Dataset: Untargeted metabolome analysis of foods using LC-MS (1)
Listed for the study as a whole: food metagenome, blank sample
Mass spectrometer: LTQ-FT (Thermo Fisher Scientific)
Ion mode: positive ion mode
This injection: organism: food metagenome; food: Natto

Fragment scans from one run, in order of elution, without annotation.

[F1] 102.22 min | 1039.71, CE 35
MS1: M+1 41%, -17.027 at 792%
{"masses": [456.3777,569.3701,584.3363,678.1836,686.4946,687.4132,696.6226,697.5027,698.5104,699.5018,700.6016,701.5237,702.5632,793.3479,794.4277,795.4180,810.5320,811.4757,879.4984,880.3865,906.8713,907.6866,908.6052,924.5525,925.5593,926.6174,1020.7734,1021.7313], "heights": [0.125,0.104,0.115,0.093,0.091,0.139,0.153,0.174,0.108,0.176,0.654,0.831,0.502,0.089,0.095,0.107,0.122,0.122,0.180,0.183,0.116,0.258,0.249,0.109,0.205,0.293,0.502,1.000]}

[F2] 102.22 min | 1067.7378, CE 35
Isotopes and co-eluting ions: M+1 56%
{"masses": [343.3842,389.7720,395.1426,456.1936,492.4818,515.4563,594.2310,595.2169,607.9510,613.6528,622.5952,629.5663,698.2943,707.6998,725.7084,726.5756,798.9238,837.3906,839.3707,870.7593,907.1680,908.9606,917.9987,932.9237,952.7261,978.7018,1048.9866,1049.7616], "heights": [0.110,0.138,0.133,0.112,0.118,0.154,0.164,0.152,0.124,0.164,0.158,0.110,0.114,0.197,0.509,0.202,0.115,0.155,0.189,0.194,0.102,0.108,0.105,0.117,0.146,0.105,0.702,1.000]}

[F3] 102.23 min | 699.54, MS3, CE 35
{"masses": [201.1576,226.9881,229.0816,241.2560,245.3734,295.5701,296.2678,324.0862,340.0111,342.0395,356.0743,360.3246,409.1426,425.3984,427.3092,437.1219,439.7062,455.2726,473.2628,522.2916,523.3580,540.3930,550.4966,568.3150,586.3688,636.3567,653.6341,681.3481], "heights": [0.072,0.090,0.049,0.027,0.037,0.040,0.031,0.033,0.041,0.221,0.026,0.104,0.258,0.031,0.065,0.311,0.036,1.000,0.129,0.221,0.030,0.159,0.412,0.742,0.041,0.045,0.035,0.385]}

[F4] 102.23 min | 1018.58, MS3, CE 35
{"masses": [308.4256,379.2626,423.0717,433.1915,437.1032,455.0524,546.2487,550.8134,560.5353,564.3090,568.2582,586.3248,649.5098,659.3132,662.3683,663.6078,667.5312,677.4550,681.5117,774.5074,775.4302,790.3514,792.3298,859.4709,887.4855,905.6426,990.7859,1000.7211], "heights": [0.110,0.131,0.199,0.096,0.109,0.082,0.197,0.092,0.140,0.141,0.396,0.144,0.095,0.484,0.125,0.151,0.164,0.215,1.000,0.634,0.208,0.343,0.123,0.713,0.679,0.638,0.169,0.437]}

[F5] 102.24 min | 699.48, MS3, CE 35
{"masses": [227.1607,241.0094,295.1172,340.1373,342.1698,354.2911,360.1977,409.1995,410.3139,423.2340,426.9150,437.1578,441.0998,451.0358,455.3541,465.5621,469.3310,473.3190,522.2302,523.3593,540.3912,550.3215,568.4545,586.5096,636.5942,653.4310,663.2612,681.5062], "heights": [0.168,0.040,0.054,0.145,0.377,0.032,0.113,0.320,0.053,0.070,0.030,0.322,0.033,0.033,1.000,0.046,0.063,0.242,0.263,0.111,0.198,0.598,0.796,0.040,0.038,0.031,0.057,0.418]}

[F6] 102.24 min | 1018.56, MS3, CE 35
{"masses": [320.0844,337.9825,409.5052,423.0098,433.3337,441.4085,450.9351,550.3326,560.3108,564.1844,568.3561,599.6834,663.8591,667.6257,677.4208,681.5510,774.3883,775.5824,790.1423,859.4960,877.4764,887.3225,903.9742,905.6125,933.9070,957.6510,975.0820,1000.7864], "heights": [0.209,0.288,0.167,0.350,0.242,0.182,0.235,0.204,0.302,0.279,0.507,0.251,0.218,0.302,0.393,0.899,0.818,0.291,0.482,0.404,0.286,0.984,0.167,0.811,0.419,0.258,0.200,1.000]}

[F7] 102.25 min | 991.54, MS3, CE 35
{"masses": [382.3118,451.6924,508.1734,533.2117,582.2308,645.4550,646.3909,653.7104,654.5933,736.7208,738.4535,760.7866,762.5498,763.7668,777.5336,817.5696,831.7787,832.5219,860.6024,873.5635,874.6558,877.3237,878.6272,892.6940,904.5171,946.7931,972.6066,973.7632], "heights": [0.270,0.277,0.212,0.230,0.320,0.276,0.318,0.769,0.973,0.402,0.211,0.674,0.326,0.235,0.288,0.213,0.205,0.272,0.883,0.361,0.293,0.281,1.000,0.308,0.390,0.268,0.901,0.444]}

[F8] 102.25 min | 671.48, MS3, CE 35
{"masses": [229.2054,328.2539,342.2249,352.2165,395.5151,423.0376,441.2057,441.8313,455.0717,469.7634,509.2096,518.4209,522.3244,526.5235,536.5083,554.3358,558.4713,653.6292], "heights": [0.078,0.093,0.235,0.086,0.103,0.207,0.956,0.111,0.129,0.208,0.329,0.213,0.376,0.643,0.250,1.000,0.244,0.255]}

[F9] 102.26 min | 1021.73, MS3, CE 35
{"masses": [423.3936,473.3107,534.1114,535.0209,548.1169,598.6589,662.4511,665.6265,668.4539,670.7053,678.1396,681.6312,743.6632,761.7962,762.5309,776.5100,789.2479,792.5767,793.5187,810.4269,862.2406,880.6353,889.6387,890.4297,891.0927,908.6949,922.5728,1003.5629], "heights": [0.323,0.229,0.155,0.322,0.710,0.460,0.286,0.141,0.180,0.183,0.149,0.547,0.327,0.197,0.525,0.249,0.255,0.241,0.475,0.389,0.412,0.396,0.232,0.697,0.202,1.000,0.246,0.965]}

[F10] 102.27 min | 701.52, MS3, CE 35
{"masses": [213.2605,228.2375,327.1352,342.8927,408.8321,409.9521,411.2767,437.5273,439.5063,455.3255,456.3325,457.4796,469.2685,496.3364,523.7657,550.4274,551.2070,552.2742,569.0663,570.6642,587.6061], "heights": [0.263,0.095,0.127,0.101,0.113,0.372,0.357,0.079,0.150,0.538,0.177,1.000,0.106,0.150,0.786,0.604,0.351,0.086,0.469,0.191,0.086]}

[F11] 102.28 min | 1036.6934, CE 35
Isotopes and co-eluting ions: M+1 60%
{"masses": [437.1462,441.3706,455.2282,483.3297,536.2256,550.2753,554.4272,568.3550,578.3647,582.4457,596.3477,667.4297,677.4263,681.3726,685.4325,695.5090,699.5427,792.4548,808.5009,810.3857,877.5317,887.5375,905.4514,921.5885,923.5151,1000.4666,1008.6843,1018.5964], "heights": [0.053,0.105,0.102,0.047,0.075,0.046,0.093,0.048,0.066,0.092,0.168,0.099,0.137,0.060,1.000,0.190,0.739,0.158,0.144,0.065,0.220,0.067,0.371,0.049,0.307,0.059,0.075,0.871]}

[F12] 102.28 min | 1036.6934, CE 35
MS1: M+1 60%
{"masses": [441.3245,455.2200,554.4534,568.3094,578.2788,582.3829,596.3331,597.3696,667.4164,681.4747,685.4310,686.4672,695.4834,699.4391,700.4418,792.5042,808.4709,809.5441,810.8337,877.4907,878.5201,905.5309,906.4980,923.4419,924.5880,1008.6932,1018.6124,1019.5857], "heights": [0.143,0.084,0.097,0.083,0.066,0.086,0.196,0.071,0.102,0.076,1.000,0.383,0.190,0.667,0.287,0.115,0.169,0.113,0.097,0.244,0.142,0.355,0.223,0.334,0.205,0.067,0.567,0.659]}

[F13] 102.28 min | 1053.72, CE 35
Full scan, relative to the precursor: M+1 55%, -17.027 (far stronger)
{"masses": [280.8220,443.3155,464.2546,492.3781,557.2128,568.2988,570.1818,595.5718,598.5344,613.7347,625.3196,629.8297,675.5254,685.3925,686.5864,687.4456,694.3038,711.5683,808.7937,892.8887,893.6084,897.6444,919.5900,996.8639,1007.8105,1016.6997,1035.2662,1037.1313], "heights": [0.487,0.151,0.173,0.168,0.159,0.388,0.099,0.550,0.220,0.157,0.341,0.125,0.164,0.298,0.289,0.440,0.633,0.121,0.125,0.353,0.539,0.220,0.200,1.000,0.246,0.596,0.583,0.646]}

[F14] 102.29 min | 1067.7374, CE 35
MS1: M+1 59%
{"masses": [395.0285,436.9279,441.2779,473.4334,535.9962,554.3422,572.4575,586.2935,610.4725,628.3616,673.5903,685.4087,691.4708,703.4410,709.2372,717.4963,806.2434,822.4399,824.4479,840.4454,842.5061,909.4030,919.2853,937.5748,953.5098,955.5050,1032.3871,1050.5789], "heights": [0.034,0.032,0.093,0.040,0.055,0.107,0.095,0.039,0.068,0.109,0.034,0.169,0.057,1.000,0.080,0.188,0.081,0.086,0.039,0.049,0.055,0.213,0.061,0.421,0.039,0.055,0.048,0.742]}

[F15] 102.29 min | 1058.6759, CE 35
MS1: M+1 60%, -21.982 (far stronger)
{"masses": [391.4624,405.3690,463.3119,477.2744,481.3346,594.5341,608.4335,618.6399,671.5450,707.5475,716.5664,717.6841,721.5466,742.5857,814.5404,815.6464,832.5836,915.6650,945.6205,959.6887,960.7865,970.8843,986.7278,1030.7366,1040.6893], "heights": [0.052,0.021,0.203,0.068,0.037,0.154,0.043,0.023,0.037,0.606,0.038,0.041,0.209,0.183,1.000,0.030,0.078,0.049,0.419,0.029,0.051,0.023,0.220,0.141,0.155]}

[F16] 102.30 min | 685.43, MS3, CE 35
{"masses": [194.2863,227.0997,228.9659,281.2388,297.0996,325.5262,326.2094,328.1688,340.2458,341.8854,360.3569,395.3158,413.3092,423.1379,437.2792,441.2814,455.2654,459.3118,508.1083,509.0001,526.3857,536.3894,554.3547,568.3443,572.2952,639.3050,649.4144,667.4191], "heights": [0.030,0.124,0.052,0.041,0.056,0.031,0.061,0.067,0.039,0.126,0.126,0.205,0.050,0.265,0.088,1.000,0.119,0.167,0.116,0.037,0.086,0.195,0.569,0.038,0.046,0.050,0.090,0.386]}

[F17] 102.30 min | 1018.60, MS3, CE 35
{"masses": [482.9270,526.1819,532.5804,536.5844,554.4019,560.2158,578.3344,648.4921,659.4606,661.6720,665.3607,667.5751,676.9341,677.5885,681.5916,774.1931,775.1324,789.3887,790.5780,841.8492,859.4629,877.4951,887.4307,905.2422,905.8541,933.6423,990.7975,1000.5784], "heights": [0.159,0.089,0.104,0.095,0.086,0.121,0.192,0.126,0.745,0.110,0.126,1.000,0.171,0.139,0.305,0.242,0.095,0.144,0.638,0.107,0.510,0.110,0.848,0.190,0.223,0.118,0.209,0.929]}

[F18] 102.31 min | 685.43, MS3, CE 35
{"masses": [201.1729,227.1330,228.9831,280.8528,295.4089,296.4781,323.9937,325.9821,328.1745,342.0639,360.2508,395.1874,413.5319,423.1140,437.1472,441.3210,455.3207,459.2132,508.2540,509.3927,526.4288,536.1879,550.6555,554.3791,572.4505,639.4974,649.5542,667.5659], "heights": [0.049,0.108,0.072,0.037,0.033,0.059,0.060,0.149,0.143,0.143,0.084,0.290,0.043,0.333,0.058,1.000,0.265,0.313,0.143,0.033,0.135,0.334,0.036,0.642,0.090,0.047,0.075,0.431]}

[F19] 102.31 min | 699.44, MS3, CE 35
{"masses": [200.9923,227.1120,241.4866,340.1154,342.5139,360.2611,409.1937,410.4028,426.9978,436.9648,441.2574,451.4811,455.3238,463.4649,469.3048,473.4268,509.2871,522.5211,523.3769,540.0807,540.6996,550.3712,554.2455,566.5484,568.3815,581.9114,635.6956,681.6744], "heights": [0.118,0.111,0.086,0.057,0.313,0.056,0.370,0.105,0.093,0.147,0.268,0.151,1.000,0.278,0.304,0.358,0.117,0.616,0.236,0.420,0.069,0.333,0.106,0.097,0.639,0.154,0.210,0.234]}

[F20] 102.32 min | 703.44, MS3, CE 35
{"masses": [198.9456,226.5559,227.3621,230.0226,296.2527,326.1628,360.2626,371.7739,378.2301,395.3636,396.0266,413.5589,423.2328,441.2046,455.2570,457.0380,459.4216,477.1563,508.4091,526.3877,536.5956,544.2884,554.3135,572.4327,586.6276,588.4928,657.3574,685.8135], "heights": [0.110,0.074,0.135,0.155,0.064,0.135,0.145,0.074,0.618,0.504,0.044,0.261,0.908,1.000,0.605,0.197,0.128,0.500,0.430,0.214,0.249,0.147,0.730,0.435,0.116,0.124,0.213,0.176]}

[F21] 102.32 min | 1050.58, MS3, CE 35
{"masses": [365.4463,461.7206,465.1374,523.2705,535.9352,673.4342,685.5751,690.2743,699.3820,723.3903,820.2311,822.5479,840.9058,891.6593,901.3785,905.4791,919.7349,937.3179,963.6711,1022.2933,1032.4661], "heights": [0.076,0.081,0.132,0.226,0.111,0.539,1.000,0.105,0.055,0.126,0.427,0.157,0.106,0.102,0.183,0.123,0.315,0.159,0.162,0.286,0.256]}

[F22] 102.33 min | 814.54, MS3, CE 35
{"masses": [347.3869,391.4135,463.2997,477.4962,592.5818,600.3841,653.4518,671.7173,681.3996,716.6629,726.7574,742.5538,770.4520,796.5202], "heights": [0.025,0.228,0.903,0.082,0.037,0.031,0.095,0.037,0.022,0.106,0.139,1.000,0.035,0.039]}

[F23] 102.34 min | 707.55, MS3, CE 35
{"masses": [365.3812,382.4825,391.3838,463.3676,481.3556,576.5336,593.3917,594.5302,689.5936], "heights": [0.034,0.032,0.209,1.000,0.075,0.055,0.021,0.875,0.033]}

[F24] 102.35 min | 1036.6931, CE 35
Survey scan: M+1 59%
{"masses": [395.2241,441.2874,465.2592,483.2842,536.3191,554.3329,578.2378,596.3304,659.4130,667.4907,677.3496,685.4685,695.3750,699.5614,774.3967,778.3090,792.3391,808.5253,810.5337,877.6322,887.3901,905.0201,905.6493,921.5713,923.6307,1000.8505,1008.7302,1018.5649], "heights": [0.023,0.088,0.026,0.042,0.044,0.097,0.058,0.133,0.032,0.087,0.072,1.000,0.140,0.045,0.026,0.023,0.059,0.103,0.034,0.119,0.055,0.031,0.184,0.023,0.230,0.039,0.028,0.558]}

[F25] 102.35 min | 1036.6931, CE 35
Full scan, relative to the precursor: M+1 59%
{"masses": [441.3193,465.2393,483.1306,536.2509,554.2976,578.3488,596.2587,597.3262,667.4250,677.3463,685.4458,686.5319,695.2849,699.4651,792.4180,808.5869,810.4038,877.4532,887.4270,905.4509,906.5364,922.9888,923.6301,924.6682,1000.5901,1008.6533,1018.5259,1019.6288], "heights": [0.088,0.030,0.047,0.053,0.090,0.057,0.132,0.034,0.096,0.065,1.000,0.100,0.099,0.038,0.042,0.061,0.040,0.125,0.046,0.213,0.051,0.031,0.161,0.034,0.033,0.048,0.496,0.102]}

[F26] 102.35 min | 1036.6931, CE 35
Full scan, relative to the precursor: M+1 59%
{"masses": [441.1761,442.2072,483.2126,484.2228,554.4022,555.4918,579.3047,596.3934,597.4508,668.5036,685.4687,686.4684,687.4479,696.2797,697.2913,809.5756,810.4695,878.5099,879.5356,888.4276,889.4801,906.5557,907.6490,923.6340,924.5664,925.6172,1019.6477,1020.6033], "heights": [0.104,0.072,0.071,0.073,0.076,0.106,0.070,0.127,0.188,0.129,0.583,1.000,0.543,0.108,0.077,0.150,0.110,0.151,0.123,0.069,0.072,0.249,0.240,0.070,0.204,0.238,0.426,0.628]}

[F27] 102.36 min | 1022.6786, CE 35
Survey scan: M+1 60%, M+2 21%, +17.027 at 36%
{"masses": [356.2643,441.2477,469.1939,508.1938,536.3173,554.4286,564.3256,572.4642,582.2819,663.4048,667.4941,671.4143,681.5083,684.9069,685.5189,695.5764,778.4073,792.5586,794.4478,808.4966,863.4218,873.4393,891.4592,905.6277,907.6531,909.5405,994.6416,1004.5400], "heights": [0.033,0.117,0.047,0.047,0.067,0.108,0.064,0.034,0.172,0.046,0.116,0.149,0.094,0.060,1.000,0.076,0.084,0.032,0.123,0.056,0.134,0.037,0.230,0.043,0.039,0.230,0.057,0.708]}

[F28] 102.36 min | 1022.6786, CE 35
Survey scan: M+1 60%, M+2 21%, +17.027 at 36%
{"masses": [441.3302,451.2763,469.1582,554.4813,555.4094,564.2830,582.3789,583.4884,667.2845,671.4866,672.4449,681.4441,682.4419,685.4718,686.5404,695.4142,779.4478,794.6024,795.4634,863.4427,864.6102,891.5758,892.6361,908.9016,909.6914,910.6113,1004.6136,1005.6445], "heights": [0.140,0.063,0.078,0.091,0.068,0.062,0.154,0.116,0.099,0.100,0.078,0.062,0.068,1.000,0.524,0.116,0.106,0.078,0.080,0.067,0.144,0.163,0.123,0.104,0.152,0.168,0.256,0.488]}

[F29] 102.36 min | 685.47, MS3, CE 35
{"masses": [198.9674,201.2621,227.1609,245.2272,296.1523,326.0623,328.1905,341.4136,342.1577,360.2159,395.1989,396.2586,409.3609,423.0911,441.2462,455.2947,459.2957,508.1501,509.4526,526.2644,536.2480,554.3755,568.3915,572.3499,622.1190,639.5251,649.5392,667.5031], "heights": [0.039,0.071,0.100,0.040,0.057,0.074,0.097,0.046,0.142,0.083,0.224,0.040,0.038,0.277,1.000,0.265,0.189,0.239,0.109,0.166,0.278,0.611,0.086,0.075,0.063,0.036,0.068,0.216]}

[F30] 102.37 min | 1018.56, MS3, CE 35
{"masses": [350.3167,447.3459,465.3319,518.3499,560.4050,564.4718,578.4574,647.2218,659.2617,667.4221,668.0551,676.5536,774.4309,788.5110,790.4426,792.5417,859.4061,860.4830,877.2051,887.5179,888.4766,902.4520,903.5652,905.5024,919.8745,931.3969,973.3325,1000.6177], "heights": [0.067,0.202,0.179,0.075,0.301,0.064,0.175,0.157,0.188,1.000,0.089,0.168,0.311,0.120,0.621,0.197,0.408,0.093,0.104,0.610,0.077,0.147,0.069,0.770,0.073,0.145,0.069,0.639]}

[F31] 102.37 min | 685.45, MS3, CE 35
{"masses": [227.0875,229.0024,281.2146,296.3027,324.1495,328.2705,340.0309,342.1408,360.0190,395.2628,422.7282,423.3469,441.2749,453.2970,455.3030,459.1683,507.5770,508.2404,509.3352,526.3200,536.2794,552.4033,554.4445,572.3866,621.4360,639.4224,649.4973,667.4699], "heights": [0.073,0.078,0.049,0.030,0.032,0.138,0.039,0.177,0.109,0.155,0.057,0.292,1.000,0.028,0.278,0.144,0.030,0.196,0.107,0.130,0.233,0.030,0.492,0.084,0.027,0.076,0.048,0.308]}

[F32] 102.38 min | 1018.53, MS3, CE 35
{"masses": [395.2047,429.7604,441.3308,447.0342,526.5291,531.8922,536.1874,560.4056,596.2809,659.6435,667.5763,673.3828,695.8134,729.4456,772.0659,774.5073,788.5477,790.6547,808.3429,832.5312,859.3816,885.6520,887.5869,902.5504,903.6207,905.5992,919.5515,1000.4430], "heights": [0.094,0.088,0.114,0.139,0.148,0.120,0.109,0.206,0.098,0.098,0.958,0.191,0.091,0.126,0.105,0.396,0.100,0.093,0.306,0.114,0.120,0.085,1.000,0.097,0.170,0.533,0.303,0.440]}

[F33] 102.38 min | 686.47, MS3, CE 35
{"masses": [227.1663,297.3382,327.2598,342.1226,360.1956,395.2703,396.2100,414.2719,424.3131,439.3432,441.3030,442.3223,455.1611,456.2634,459.1536,460.2866,508.2154,509.3046,510.3254,526.4191,527.4813,536.2837,537.3242,554.2795,555.4594,569.4720,650.5875,668.5668], "heights": [0.265,0.118,0.182,0.139,0.092,0.138,0.121,0.092,0.226,0.095,1.000,0.922,0.223,0.141,0.117,0.231,0.190,0.448,0.104,0.092,0.309,0.150,0.701,0.302,0.828,0.136,0.128,0.572]}

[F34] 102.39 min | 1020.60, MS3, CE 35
{"masses": [420.2091,447.4390,560.2982,659.4649,660.3588,661.3809,667.3839,668.4712,669.5933,677.4712,679.2874,763.6349,776.5744,792.5931,809.5214,860.4210,861.4462,878.7971,888.5670,889.3490,904.5659,906.3264,907.1216,907.7483,1001.0319,1001.9033,1002.7251,1003.8595], "heights": [0.121,0.261,0.266,0.190,1.000,0.245,0.906,0.564,0.132,0.373,0.219,0.136,0.494,0.162,0.153,0.203,0.402,0.187,0.442,0.425,0.162,0.390,0.205,0.287,0.371,0.500,0.242,0.118]}

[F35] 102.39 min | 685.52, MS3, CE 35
{"masses": [200.9321,226.9616,281.2375,325.3950,326.4024,327.9362,350.5275,359.9437,395.1277,396.3139,409.5809,419.3392,423.2402,441.2819,455.1234,459.2402,467.0818,508.2546,509.0125,526.5228,536.3538,554.4777,568.4020,572.5462,574.8143,618.4639,667.5519], "heights": [0.036,0.126,0.314,0.067,0.033,0.058,0.171,0.097,0.512,0.055,0.154,0.122,0.690,1.000,0.432,0.349,0.110,0.197,0.118,0.200,0.800,0.786,0.205,0.512,0.056,0.056,0.608]}

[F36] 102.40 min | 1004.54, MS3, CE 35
{"masses": [320.5628,325.9824,451.0695,509.2370,536.3013,572.4564,631.9086,659.0550,667.5593,728.6298,773.1493,845.1949,855.5631,859.4349,873.2170,891.1321,905.3433,959.6707,971.8870,976.6418,986.8596], "heights": [0.103,0.223,0.157,0.120,0.211,0.298,0.299,0.360,1.000,0.198,0.174,0.167,0.106,0.398,0.857,0.203,0.275,0.391,0.194,0.378,0.395]}

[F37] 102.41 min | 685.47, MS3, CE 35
{"masses": [365.2799,370.9742,441.5501,459.4522,466.1910,554.1696,622.5724], "heights": [0.307,1.000,0.765,0.564,0.259,0.448,0.354]}

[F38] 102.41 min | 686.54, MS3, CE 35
{"masses": [328.4194,343.1297,379.3304,395.2034,396.3027,414.2195,424.3879,441.2029,442.3343,454.4462,455.7591,456.4036,460.4740,508.4407,509.1024,527.5969,541.3966,555.3858,569.0080,572.3100,640.7984,668.8619], "heights": [0.177,0.113,0.158,0.170,0.457,0.100,0.253,0.170,0.384,0.292,0.917,0.316,0.389,0.115,0.281,0.066,0.497,1.000,0.439,0.177,0.401,0.422]}

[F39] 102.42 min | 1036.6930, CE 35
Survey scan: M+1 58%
{"masses": [441.2646,442.2140,484.2106,554.5150,555.4424,579.2864,596.3501,597.3438,668.5482,685.4445,686.4595,687.5057,695.3550,696.3910,793.4631,809.5624,810.5497,878.5912,879.5476,905.8903,906.5778,907.6256,922.5863,923.7070,924.5936,925.5494,1019.5981,1020.7451], "heights": [0.109,0.087,0.066,0.085,0.089,0.071,0.121,0.250,0.098,0.559,1.000,0.204,0.071,0.124,0.084,0.146,0.089,0.158,0.073,0.135,0.239,0.095,0.075,0.077,0.225,0.064,0.608,0.320]}

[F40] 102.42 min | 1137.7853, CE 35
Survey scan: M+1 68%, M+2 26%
{"masses": [456.2384,498.4450,795.4000,820.3124,990.6093,1119.9060], "heights": [1.000,0.476,0.289,0.491,0.152,0.871]}

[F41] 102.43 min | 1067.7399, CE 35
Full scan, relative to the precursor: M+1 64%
{"masses": [441.4564,479.1387,497.0621,536.4802,572.4928,590.2579,592.3185,592.9639,610.3336,628.5653,685.3411,703.5438,709.2074,717.6635,723.0645,730.7197,806.3779,822.5433,824.6189,910.0074,919.4360,938.0864,953.6387,955.7788,1024.6179,1032.4170,1048.6328,1050.5857], "heights": [0.053,0.103,0.050,0.081,0.206,0.037,0.139,0.094,0.072,0.305,0.050,1.000,0.064,0.106,0.101,0.034,0.045,0.295,0.198,0.084,0.045,0.055,0.047,0.145,0.059,0.104,0.071,0.256]}

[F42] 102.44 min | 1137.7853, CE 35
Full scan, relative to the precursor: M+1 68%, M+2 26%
{"masses": [371.1941,456.3119,682.5081,751.8654,959.3301,1009.6721], "heights": [0.169,0.429,0.289,0.478,1.000,0.176]}

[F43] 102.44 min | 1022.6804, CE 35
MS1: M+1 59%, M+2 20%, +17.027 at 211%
{"masses": [356.2611,466.0682,508.2068,580.2653,582.4268,596.3485,661.5868,663.4385,667.6166,668.8257,671.3600,677.8472,679.3986,681.6034,685.5708,695.5887,777.8352,778.4941,793.5579,794.7668,863.4698,888.0344,891.4091,905.7843,909.5745,912.1079,978.9657,1004.5428], "heights": [0.145,0.112,0.172,0.154,0.190,0.373,0.252,0.188,0.245,0.193,0.424,0.184,0.343,0.165,1.000,0.166,0.172,0.221,0.148,0.224,0.110,0.305,0.259,0.192,0.295,0.144,0.130,0.530]}

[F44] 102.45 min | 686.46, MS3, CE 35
{"masses": [227.1544,229.0324,297.0523,326.1602,328.2518,329.1800,341.5234,342.2107,396.2057,397.0557,423.1411,424.2491,437.2614,441.2549,442.3218,455.2395,456.0265,460.2814,508.2361,509.1546,527.5320,537.2518,554.2555,555.3680,573.3972,622.1934,640.6049,668.4171], "heights": [0.256,0.088,0.117,0.075,0.153,0.092,0.132,0.136,0.086,0.079,0.149,0.351,0.100,0.716,1.000,0.333,0.282,0.319,0.285,0.247,0.147,0.153,0.237,0.627,0.254,0.087,0.089,0.327]}

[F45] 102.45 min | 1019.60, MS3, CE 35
{"masses": [294.0812,333.9883,424.3575,533.3566,554.4822,555.5658,560.0658,561.4324,579.4861,621.7062,649.8065,667.5494,668.4842,676.5880,677.4716,678.4839,760.7250,775.6245,790.5664,793.6478,878.5209,886.7823,888.2991,888.9526,906.5673,956.6011,1001.3960,1002.0203], "heights": [0.266,0.184,0.319,0.499,0.357,0.262,0.295,0.637,0.244,0.349,0.224,1.000,0.291,0.211,0.176,0.203,0.207,0.739,0.262,0.187,0.544,0.258,0.349,0.182,0.919,0.183,0.251,0.435]}

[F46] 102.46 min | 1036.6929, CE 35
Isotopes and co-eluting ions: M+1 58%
{"masses": [441.2076,442.2992,555.0834,579.2626,596.3387,597.3446,598.4236,668.5461,678.2826,685.4575,686.4467,687.4586,696.4280,697.4199,792.2269,793.4301,794.3564,809.6754,810.6050,878.5867,879.4988,906.4755,907.4658,922.7738,924.6072,925.5031,1019.8723,1020.6791], "heights": [0.097,0.090,0.167,0.074,0.104,0.186,0.117,0.122,0.081,0.530,1.000,0.625,0.150,0.067,0.079,0.105,0.097,0.115,0.151,0.202,0.143,0.280,0.264,0.076,0.171,0.250,0.482,0.731]}

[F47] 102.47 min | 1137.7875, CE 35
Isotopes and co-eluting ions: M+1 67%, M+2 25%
{"masses": [338.2360,373.8145,497.4589,587.1012,700.4395,716.3119,723.6135,894.9603,1118.8635], "heights": [0.302,0.107,0.230,0.147,1.000,0.299,0.141,0.136,0.231]}

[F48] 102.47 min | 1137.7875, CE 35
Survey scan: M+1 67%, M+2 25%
{"masses": [498.3099,681.4141,787.2079], "heights": [0.916,1.000,0.882]}

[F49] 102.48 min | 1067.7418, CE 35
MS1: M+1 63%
{"masses": [423.2212,572.2073,703.4826], "heights": [0.432,0.091,1.000]}

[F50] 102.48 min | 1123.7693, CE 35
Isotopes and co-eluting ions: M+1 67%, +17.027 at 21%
{"masses": [710.5368], "heights": [1.000]}

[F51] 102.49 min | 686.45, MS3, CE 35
{"masses": [226.9538,229.1476,325.1187,329.2441,395.3069,396.3129,423.1702,424.1815,441.2375,442.2813,455.2264,456.2819,459.3110,460.3805,507.9811,509.1290,509.8245,527.2328,536.4453,537.3494,554.3668,555.3747,573.6044,639.4516,640.3766,650.3264,667.5670,668.5482], "heights": [0.150,0.101,0.169,0.111,0.129,0.166,0.413,0.219,0.974,1.000,0.319,0.384,0.139,0.346,0.226,0.433,0.105,0.217,0.140,0.581,0.457,0.698,0.111,0.108,0.135,0.204,0.116,0.590]}
